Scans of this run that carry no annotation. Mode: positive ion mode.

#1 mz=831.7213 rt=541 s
690.6439 999
689.6422 116

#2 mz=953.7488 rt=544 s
895.6957 999
894.7183 59
894.6472 46
870.6788 147
712.6166 40
184.0698 63

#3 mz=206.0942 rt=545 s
171.1302 217
171.1099 109
171.0942 163
170.9594 54
165.0117 107
150.0252 999
149.0262 507
125.0978 46
116.0531 134

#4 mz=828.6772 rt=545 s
828.6736 999
810.8231 6
810.7237 7
810.6864 117
810.6565 47
783.5309 6
768.4941 10
687.6295 158
666.6761 7
666.6315 25
648.6615 7
648.6502 16
648.6086 42
630.6202 44
618.6111 16
264.2656 14
185.0726 9
184.0721 87

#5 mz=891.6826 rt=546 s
891.6834 999
874.7610 73
872.7196 14
872.6909 12
856.7476 161
851.5671 12
707.4996 28
689.6507 23
618.5159 26
602.5201 35
601.5205 24
600.5073 13
590.4519 42
576.5089 47
575.5029 30
574.4865 29
573.4860 18
504.3395 58

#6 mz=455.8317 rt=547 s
455.8314 313
407.3195 234
321.2107 999
163.0130 40

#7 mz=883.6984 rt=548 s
883.6962 274
873.7103 48
872.7079 999
835.6152 117
711.6246 58
184.0720 87

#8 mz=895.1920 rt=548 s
895.1920 442
836.6198 352
835.6161 999
712.6288 164
711.6250 730
690.6398 35
689.6376 276
146.9810 85

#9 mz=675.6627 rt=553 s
675.6642 122
658.6360 34
640.6263 999
360.3515 228

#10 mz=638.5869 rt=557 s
621.6183 429
621.5728 129
621.3319 279
621.3023 941
620.6593 999
620.6277 420
620.5919 386
603.5283 888
509.1811 458
453.1159 183
400.3589 807
372.3308 233
370.3841 298
369.3899 132
339.2852 342
270.3047 297
269.2980 563
268.3011 363

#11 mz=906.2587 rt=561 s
906.2575 999
903.3820 6
889.2267 12
870.7675 6
651.1454 8
503.1050 13
429.0881 147
415.0348 8
400.9815 6
369.1205 5
355.0675 109
341.0170 37
295.1045 12
281.0514 31
266.9989 6
221.0843 29
207.0309 7

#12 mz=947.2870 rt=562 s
947.2866 999
929.7786 16
895.7159 28
894.7101 9
894.6826 21
888.7139 9
888.6655 7
887.6477 33
874.7229 18
873.7313 9
859.6674 20
763.6537 8
718.6854 13
578.2723 23
184.0697 19
59.0615 25

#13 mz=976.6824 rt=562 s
976.6942 999
894.6914 629
835.6151 80
711.6227 35

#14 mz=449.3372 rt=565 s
449.3356 999
412.9843 25
368.3416 128
59.0622 678

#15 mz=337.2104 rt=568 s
337.2143 525
279.0930 76
59.0634 999

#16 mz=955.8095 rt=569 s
955.7980 999
952.7654 7
897.7715 9
897.7172 38
897.6777 14
896.6696 11
895.7632 7
895.6961 85
895.6354 10
894.6987 9
872.7710 19
872.7080 145
868.6525 12
836.6185 24
712.6458 8
712.6083 10
184.0774 16
59.0627 14

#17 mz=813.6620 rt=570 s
813.6742 999
811.0677 6
796.6259 159
795.6842 35
778.6147 16
714.5497 8
633.6324 11
600.5571 6
237.1099 10
198.0835 22
197.0795 104
184.0729 164
177.1602 6
149.1316 7
135.1175 5

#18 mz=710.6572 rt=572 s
708.3401 42
693.6467 47
675.6291 999
530.5337 136
493.4441 49
492.4566 57
455.4407 32
439.4172 82
437.3586 102
425.3947 37
411.3826 280
411.3346 36
339.2901 259
325.2776 63
264.2671 334

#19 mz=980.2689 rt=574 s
980.2760 999
977.1539 6
963.2437 30
577.1251 5
503.1069 128
429.0886 147
415.0358 25
369.1230 12
355.0700 93
341.0181 42
295.1036 20
281.0508 86
221.0838 40
207.0318 10
147.0652 7

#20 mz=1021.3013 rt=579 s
1021.3014 580
1003.8693 411
1002.8677 999
576.5693 131
558.5626 51
264.2680 101

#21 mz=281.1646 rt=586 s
281.1644 256
207.0898 193
206.0877 70
205.0862 49
151.0284 999
150.0261 844
149.0226 548
122.0311 34

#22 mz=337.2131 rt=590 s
337.2091 495
279.0894 55
59.0626 999

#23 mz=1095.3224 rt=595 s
1095.3286 999
1078.9109 46
1077.9235 44
1076.9553 34
1076.9187 114
1060.9218 111
1059.9353 49
1059.9138 50
1031.8678 43
1030.9225 93
1030.8772 90
668.6400 90
667.6332 44
666.6356 73
650.6383 78
649.6503 68
264.2654 36
59.0628 39

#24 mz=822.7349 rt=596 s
822.7324 999
605.5243 19
604.5222 22
579.5158 28
578.5084 23
577.5049 80
576.4963 62
575.4907 45
551.4856 73
550.4783 102
549.4758 100
548.4703 63
547.4623 22
525.4692 40
524.4666 74
523.4595 82
522.4568 66
521.4452 31

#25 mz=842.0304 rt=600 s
839.0098 46
823.7497 81
823.6835 138
687.6435 42
599.5131 39
580.5394 58
575.5139 58
575.4915 87
572.4757 77
561.4896 95
549.4827 56
547.4614 94
535.4797 46
521.4288 73
422.4243 49
184.0705 999

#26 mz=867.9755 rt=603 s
853.7217 120
851.6981 144
850.7346 180
808.6060 324
808.5565 117
799.6818 163
684.5898 253
682.5826 172
623.5062 497
623.4738 205
611.8563 122
595.4694 321
579.5255 237
569.4607 137
523.4749 999
184.0735 220
89.1170 120
88.1128 270

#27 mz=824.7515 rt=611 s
824.7456 999
580.5490 23
579.5237 99
578.5253 42
578.5028 66
577.5026 68
576.5143 23
553.5093 57
552.4955 77
551.4874 145
550.4797 135
549.4775 100
548.4788 46
527.4799 39
526.4733 45
525.4780 54
524.4813 41
522.4613 24

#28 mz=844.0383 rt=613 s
827.7180 42
825.7329 56
825.6989 56
659.5945 157
599.5074 48
573.4821 152
547.4781 80
545.4448 46
185.0780 50
184.0715 999

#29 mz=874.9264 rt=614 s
871.9851 87
857.7472 999
856.7446 54
839.7393 173
603.5233 596
602.5206 555
601.5083 821
600.5051 735
599.5026 327
579.5236 248
578.5202 248
577.5072 893
576.5037 928
575.4958 791
574.4896 608
573.4866 267
264.2401 64
263.2362 84

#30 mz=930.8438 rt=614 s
930.8373 999
927.8508 10
913.7441 14
898.8046 10
881.7618 35
872.7039 110
863.7521 8
650.4886 8
648.6316 24
630.6197 11
627.5291 15
603.5260 29
601.5179 53
599.5017 43
184.0734 22
102.1283 91
88.1130 49
74.0978 18

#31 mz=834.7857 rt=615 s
817.7236 70
589.5159 218
577.5157 100
575.5013 825
563.5014 719
561.4855 999
549.4855 505
547.4701 126
537.4855 549
535.4699 482

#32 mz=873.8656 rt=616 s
870.9833 81
856.7427 987
838.7342 202
604.5364 89
602.5183 527
601.5170 288
600.5034 982
599.5001 699
578.5190 589
577.5157 400
576.5027 999
575.4993 774
574.4882 726
573.4854 517
313.2730 57
263.2364 81
261.2209 94
184.0726 61

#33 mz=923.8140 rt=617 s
920.8333 51
906.7605 405
650.5202 438
649.5168 193
626.5190 74
624.5042 370
623.5010 184
604.5352 44
602.5197 98
601.5162 51
578.5195 999
577.5165 745
576.5045 294
575.5005 190
313.2693 62
312.2393 61
311.2361 98
293.2247 52

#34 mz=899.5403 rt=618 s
896.9111 78
882.7603 999
881.7589 128
864.7523 189
626.5226 238
625.5192 110
604.5366 521
603.5346 424
602.5207 843
601.5168 907
600.5055 851
599.5018 870
598.4911 153
597.4881 97
578.5231 108
576.5068 215
575.5032 146
261.2218 77

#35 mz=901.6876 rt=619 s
898.9146 41
884.7717 563
883.7662 34
866.7590 68
628.5310 62
627.5275 53
606.5422 96
605.5398 122
604.5338 667
603.5286 532
602.5201 999
601.5148 734
600.5060 202
599.4987 75
578.5200 43
577.5071 43
576.5073 46
184.0731 94

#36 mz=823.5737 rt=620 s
821.1308 41
806.7303 66
578.5197 606
577.5170 398
552.5039 617
551.4997 499
550.4883 999
549.4847 903
524.4730 510
523.4701 402
239.2362 37

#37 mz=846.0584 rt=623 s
828.7146 50
788.6002 49
758.5808 40
661.6367 45
661.6043 148
660.5934 156
575.5019 156
575.4825 45
574.4874 122
573.4795 120
549.4797 223
548.4964 44
547.4640 44
185.0742 173
184.0719 999
124.9983 51

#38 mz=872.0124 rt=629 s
855.7541 54
854.7294 167
687.6316 123
603.5286 46
601.5169 138
600.5005 147
599.5037 108
598.4846 48
597.4918 45
589.5092 78
576.5048 76
575.5002 129
574.4874 195
573.4903 139
185.0749 73
184.0720 999

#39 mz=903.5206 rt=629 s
886.7855 281
885.7811 121
868.7750 42
630.5477 31
629.5439 41
606.5452 310
605.5414 587
604.5331 782
603.5264 999
602.5224 704
601.5160 282
600.5072 72

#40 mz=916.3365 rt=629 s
916.3390 999
618.5554 19
617.5452 19
616.5394 28
614.8953 16
613.8910 140
612.8850 372
611.8787 415
610.8737 41
602.5218 21

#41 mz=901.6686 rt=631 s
898.9243 78
884.7754 817
866.7662 156
628.5368 271
627.5334 131
606.5513 257
605.5505 142
604.5352 822
603.5325 683
602.5194 999
601.5162 848
600.5053 517
599.5020 356
578.5216 228
577.5176 143
576.5050 67
339.2893 67
263.2366 65

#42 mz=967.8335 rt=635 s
967.8401 999
909.7861 91
907.8026 29
907.7698 29
907.7445 67
882.8094 28
882.7581 574
882.7177 129
668.5510 61
625.5075 32
603.5446 23
600.4902 23
578.5325 30
59.0619 45

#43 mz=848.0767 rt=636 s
830.6935 101
761.5775 58
760.5927 235
663.6432 127
662.6127 287
577.5217 127
577.4948 253
576.5038 999
575.4943 971
574.5157 152
574.4847 552
573.4848 194
552.5024 132
551.5014 131
550.4905 550
549.4896 673
548.4741 458
184.0745 275

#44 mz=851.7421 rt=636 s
849.0670 37
834.7582 49
606.5499 38
580.5338 56
578.5193 999
577.5157 750
552.5038 631
551.5008 488
550.4900 89
549.4868 49
239.2364 30

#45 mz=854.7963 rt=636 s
854.7938 999
837.7670 14
581.5263 212
580.5253 336
579.5250 223
578.5194 102
577.5181 30
555.5134 71
554.5131 121
553.5109 112
552.5036 72
551.5002 20

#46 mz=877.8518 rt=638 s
875.0034 65
860.7773 187
606.5493 155
605.5513 69
604.5354 897
603.5317 666
580.5343 347
579.5319 242
578.5192 999
577.5155 791
576.5048 441
575.5016 310
265.2522 55

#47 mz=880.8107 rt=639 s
880.8130 999
863.7905 14
608.5595 9
607.5478 118
606.5428 178
605.5428 125
604.5372 46
603.5345 11
583.5455 16
582.5430 27
581.5309 153
580.5290 243
579.5225 222
578.5175 128
577.5129 51
576.5115 19

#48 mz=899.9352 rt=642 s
882.7594 548
864.7458 52
626.5156 41
604.5361 102
603.5337 114
602.5195 999
601.5137 621
600.5062 726
599.5007 354
578.5189 73
577.5212 35
184.0720 91

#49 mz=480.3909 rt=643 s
480.3974 104
462.2540 31
339.2884 999
167.9938 49
89.1172 34
88.1123 96

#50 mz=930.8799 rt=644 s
913.8126 512
895.7958 85
657.5684 65
633.5721 318
632.5698 252
631.5605 999
630.5542 498
629.5452 427
628.5369 226
627.5347 71
607.5557 181
606.5530 177
605.5435 302
604.5367 208
603.5304 529
602.5212 211
601.5128 134
600.5039 49

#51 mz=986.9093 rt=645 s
986.8998 999
983.8700 7
983.7544 5
983.6881 5
928.7438 7
605.5488 6
591.5370 14
102.1287 31
88.1127 120

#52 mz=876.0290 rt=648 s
858.7575 192
690.6493 152
604.5402 261
603.5317 241
602.5211 779
601.5187 340
578.5212 582
577.5170 482
576.5057 999
575.5020 530
184.0719 38

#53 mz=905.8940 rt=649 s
902.9463 73
888.8089 242
632.5678 364
631.5645 220
608.5554 59
608.1697 54
607.5739 41
606.5504 999
605.5471 801
604.5358 746
603.5320 584
578.5211 352
577.5175 263
266.2559 32
265.2524 61

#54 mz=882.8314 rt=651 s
882.8228 999
609.5607 86
608.5552 141
607.5535 86
606.5517 22
583.5461 50
582.5407 100
581.5327 142
580.5284 166
579.5238 103
578.5232 37
577.5194 8

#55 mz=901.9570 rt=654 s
884.7762 219
604.5357 508
603.5313 303
602.5212 999
601.5177 506
600.5053 39
184.0726 78

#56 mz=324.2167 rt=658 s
324.2155 999
307.2660 27
307.2041 68
282.1456 26
279.1557 394
265.1701 38
240.1211 96
223.1128 23
205.0966 38
205.0833 150
204.9816 33
199.1056 33
149.0224 621
113.0589 41

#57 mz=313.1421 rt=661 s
313.1393 635
296.2319 87
296.1883 58
295.1991 58
269.0357 110
239.0705 104
205.0843 334
149.0218 999
121.0268 89
91.0546 794

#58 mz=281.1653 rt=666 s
281.1637 220
207.0905 207
206.0874 66
205.0835 44
151.0276 999
150.0260 822
149.0231 586
123.0335 33
122.0331 32
121.0270 37

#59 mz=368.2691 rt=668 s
368.2733 596
351.2771 45
281.1063 52
90.1182 79
89.1162 449
88.1125 999

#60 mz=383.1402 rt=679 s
383.1441 104
301.1404 999

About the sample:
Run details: run type: pooled QC
Data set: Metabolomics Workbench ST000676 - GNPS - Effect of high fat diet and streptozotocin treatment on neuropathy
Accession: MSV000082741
